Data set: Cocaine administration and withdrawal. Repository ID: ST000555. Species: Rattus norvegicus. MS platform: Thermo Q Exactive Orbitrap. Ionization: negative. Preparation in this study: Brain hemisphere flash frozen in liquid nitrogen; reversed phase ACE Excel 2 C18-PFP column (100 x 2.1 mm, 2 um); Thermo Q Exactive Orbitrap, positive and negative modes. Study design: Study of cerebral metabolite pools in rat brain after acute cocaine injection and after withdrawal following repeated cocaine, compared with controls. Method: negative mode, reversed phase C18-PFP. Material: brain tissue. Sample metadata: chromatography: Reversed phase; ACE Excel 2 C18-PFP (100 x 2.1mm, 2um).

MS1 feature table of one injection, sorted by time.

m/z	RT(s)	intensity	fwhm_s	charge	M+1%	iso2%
443.3	209	6.4e3	2	-	-	-
994.6	210	6.1e3	5	-	-	-
477.3	210	6.0e3	2	-	-	-
994.0	210	8.4e3	4	1	68	-
323.1	210	7.7e3	3	-	-	-
281.3	210	6.9e3	2	-	-	-
938.4	210	6.5e3	5	-	-	-
279.3	210	5.7e3	2	-	-	-
848.8	211	1.7e4	3	1	44	-
195.2	211	9.3e3	4	1	18	-
759.3	211	9.0e3	2	-	-	-
801.7	211	2.4e4	3	-	-	-
773.7	211	1.2e4	4	-	-	-
239.0	212	8.0e3	3	-	-	-
372.3	212	6.1e3	2	-	-	-
619.1	212	3.4e4	2	1	6	-
872.9	212	1.9e4	3	-	-	-
207.1	212	1.6e4	2	1	20	-
375.1	212	1.6e4	2	1	28	-
708.6	212	1.3e4	2	1	36	-
415.2	212	1.2e4	2	-	-	-
738.9	212	8.2e3	4	-	-	-
630.6	212	6.2e3	4	-	-	-
377.1	213	9.5e3	1	-	-	-
416.3	213	6.4e3	2	-	-	-
921.9	213	8.3e3	3	1	78	-
900.9	214	7.7e3	3	1	28	-
485.4	214	5.8e3	6	-	-	-
598.3	215	2.5e4	2	1	16	-
997.7	215	1.2e4	3	-	-	-
611.2	215	6.3e3	2	-	-	-
997.5	215	1.3e4	5	1	50	-
755.8	215	1.3e4	2	-	-	-
944.2	215	8.7e3	4	-	-	-
903.3	215	7.5e3	3	-	-	-
638.9	216	1.8e4	4	-	-	-
375.1	216	1.0e4	2	-	-	-
372.3	216	8.0e3	2	-	-	-
457.2	217	2.4e4	2	1	27	-
487.4	217	2.1e4	2	1	47	-
527.1	217	1.9e4	2	1	51	21
909.2	217	1.4e4	1	-	-	-
526.6	217	1.4e4	2	-	-	-
880.1	217	1.2e4	3	-	-	-
473.3	217	9.8e3	2	1	29	-
489.4	217	8.4e3	2	1	29	-
510.4	217	7.9e3	2	1	52	-
885.3	217	6.3e3	2	-	-	-
927.4	217	6.1e3	4	-	-	-
865.1	218	9.0e3	4	-	-	-
742.3	218	1.5e4	3	-	-	-
568.5	218	1.0e4	3	-	-	-
928.1	218	9.5e3	2	-	-	-
629.0	218	6.4e3	3	-	-	-
618.3	218	5.8e3	2	-	-	-
816.3	219	9.0e3	3	1	46	-
996.5	219	6.6e3	4	-	-	-
795.4	219	2.4e4	4	-	-	-
758.4	219	1.6e4	3	-	-	-
794.5	219	1.4e4	3	-	-	-
428.3	219	8.9e3	3	-	-	-
778.0	219	5.8e3	2	-	-	-
795.8	220	1.2e4	4	1	15	-
828.2	220	1.2e4	3	1	30	-
648.4	220	6.1e3	3	1	56	15
321.1	220	5.9e3	2	-	-	-
410.3	220	2.6e4	2	1	31	9
271.1	220	1.5e4	2	1	27	-
243.2	220	1.0e4	3	1	21	-
279.3	221	3.5e4	2	1	24	-
255.3	221	2.5e4	2	-	-	-
281.3	221	2.1e4	2	-	-	-
653.8	221	1.1e4	3	-	-	-
856.9	221	9.9e3	2	-	-	-
221.1	221	7.4e3	3	-	-	-
587.5	221	5.7e3	2	1	41	-
916.3	221	2.3e4	4	1	25	-
903.4	221	1.8e4	3	1	70	-
898.9	221	1.2e4	3	1	27	-
986.1	221	7.5e3	2	1	83	-
939.3	221	6.5e3	3	-	-	-
967.0	221	5.8e3	3	-	-	-
915.7	222	2.5e4	5	1	41	-
669.2	222	1.0e4	2	1	42	-
955.4	222	6.7e3	3	1	59	-
898.3	222	6.4e3	5	-	-	-
405.2	222	2.3e4	3	1	26	-
143.1	222	1.8e4	7	1	15	-
197.1	222	1.3e4	2	-	-	-
408.2	222	1.2e4	2	1	21	-
938.0	222	1.1e4	4	1	46	-
944.9	222	1.0e4	3	1	68	-
479.0	222	8.9e3	2	1	31	-
944.3	222	6.7e3	4	-	-	-
980.9	222	6.0e3	6	-	-	-
929.0	222	5.7e3	5	1	63	-
694.5	223	2.4e4	2	1	14	-
581.2	223	1.8e4	2	-	-	-
926.8	223	1.6e4	4	-	-	-
326.2	223	5.9e3	4	-	-	-
993.7	223	1.0e4	5	1	77	-
651.8	223	9.0e3	2	-	-	-
430.4	223	5.8e3	4	-	-	-
777.6	224	3.1e4	3	-	-	-
926.2	224	1.3e4	4	1	73	-
358.1	224	9.1e3	3	1	35	-
621.7	224	1.7e4	3	-	-	-
745.0	224	1.4e4	2	-	-	-
846.6	224	5.8e3	3	1	54	-
806.3	225	7.4e3	5	-	-	-
905.1	225	1.6e4	3	1	40	19
879.0	225	1.5e4	3	-	-	-
755.2	225	1.0e4	3	-	-	-
720.6	225	8.2e3	4	-	-	-
806.0	225	7.4e3	4	1	57	-
948.6	225	7.1e3	4	-	-	-
589.4	225	5.9e3	2	1	47	-
601.3	226	7.1e3	3	-	-	-
712.1	226	7.0e3	4	-	-	-
751.4	226	1.5e4	3	1	32	11
341.1	226	1.2e4	2	-	-	-
241.1	227	2.1e4	2	1	16	-
997.4	227	8.8e3	2	-	-	-
641.6	227	8.7e3	3	-	-	-
957.1	227	6.9e3	3	1	50	-
802.3	227	1.9e4	3	-	-	-
902.2	227	1.0e4	5	-	-	-
502.3	227	6.1e3	2	-	-	-
984.8	228	1.2e4	3	1	60	29
397.1	228	8.1e3	2	1	42	-
198.1	228	7.1e3	2	-	-	-
419.3	228	6.6e3	2	1	37	-
980.3	228	1.2e4	3	1	71	-
820.6	228	7.5e3	2	-	-	-
991.2	228	7.2e3	3	-	-	-
330.2	228	7.0e3	2	-	-	-
597.4	228	6.7e3	4	-	-	-
970.8	228	5.8e3	3	-	-	-
996.1	229	8.2e3	3	-	-	-
227.0	229	7.0e3	4	-	-	-
820.0	229	1.8e4	1	-	-	-
789.4	229	6.8e3	3	-	-	-
228.3	230	1.4e4	2	-	-	-
479.3	230	1.3e4	2	-	-	-
621.3	230	5.8e3	3	-	-	-
888.0	230	2.4e4	3	-	-	-
887.5	230	1.6e4	2	-	-	-
532.5	230	1.2e4	3	1	12	22
698.1	230	8.3e3	3	-	-	-
281.2	231	1.4e4	3	1	25	-
601.3	231	1.2e4	2	1	25	-
821.6	231	1.0e4	3	-	-	-
439.3	231	6.7e3	4	-	-	-
547.5	231	6.4e3	3	1	44	-
998.8	231	2.3e4	3	1	55	-
494.2	231	1.4e4	3	1	33	-
872.5	231	8.3e3	3	-	-	-
923.3	231	8.0e3	4	1	64	-
364.2	232	1.7e4	2	1	24	-
249.1	232	8.4e3	4	-	-	-
637.5	232	8.1e3	4	-	-	-
599.1	232	7.0e3	3	-	-	-
615.3	232	6.4e3	3	-	-	-
762.6	233	2.1e4	2	-	-	-
609.9	233	1.9e4	2	-	-	-
570.3	233	1.7e4	2	1	34	-
317.1	233	9.1e3	1	1	33	-
749.1	233	6.9e3	2	-	-	-
940.9	233	6.6e3	4	-	-	-
346.1	233	1.8e4	2	1	24	-
650.4	233	1.2e4	3	-	-	-
363.2	233	9.9e3	2	-	-	-
813.5	233	7.9e3	3	-	-	-
808.4	233	7.3e3	5	-	-	-
834.6	233	6.4e3	3	-	-	-
477.4	233	3.2e4	2	1	29	-
650.7	233	1.6e4	3	-	-	-
499.3	233	8.7e3	2	1	35	-
808.7	233	7.2e3	2	-	-	-
238.4	233	5.7e3	3	-	-	-
813.2	234	1.1e4	3	-	-	-
430.3	234	1.1e4	3	-	-	-
697.9	234	1.1e4	2	1	21	-
307.1	234	8.6e3	2	-	-	-
994.5	234	7.3e3	4	-	-	-
596.4	234	6.9e3	4	-	-	-
411.2	234	1.1e4	2	-	-	-
930.8	234	9.1e3	3	-	-	-
513.2	234	6.9e3	4	-	-	-
250.7	235	2.6e4	2	-	-	-
614.6	235	1.1e4	2	-	-	-
373.3	235	9.2e3	3	1	40	-
721.0	235	7.5e3	3	1	33	-
309.2	235	7.2e3	2	-	-	-
863.8	236	3.7e4	3	1	40	-
279.3	236	1.5e4	2	1	19	-
281.3	236	1.1e4	3	-	-	-
586.2	236	9.0e3	3	-	-	-
639.4	236	6.6e3	3	-	-	-
150.1	236	6.2e3	2	-	-	-
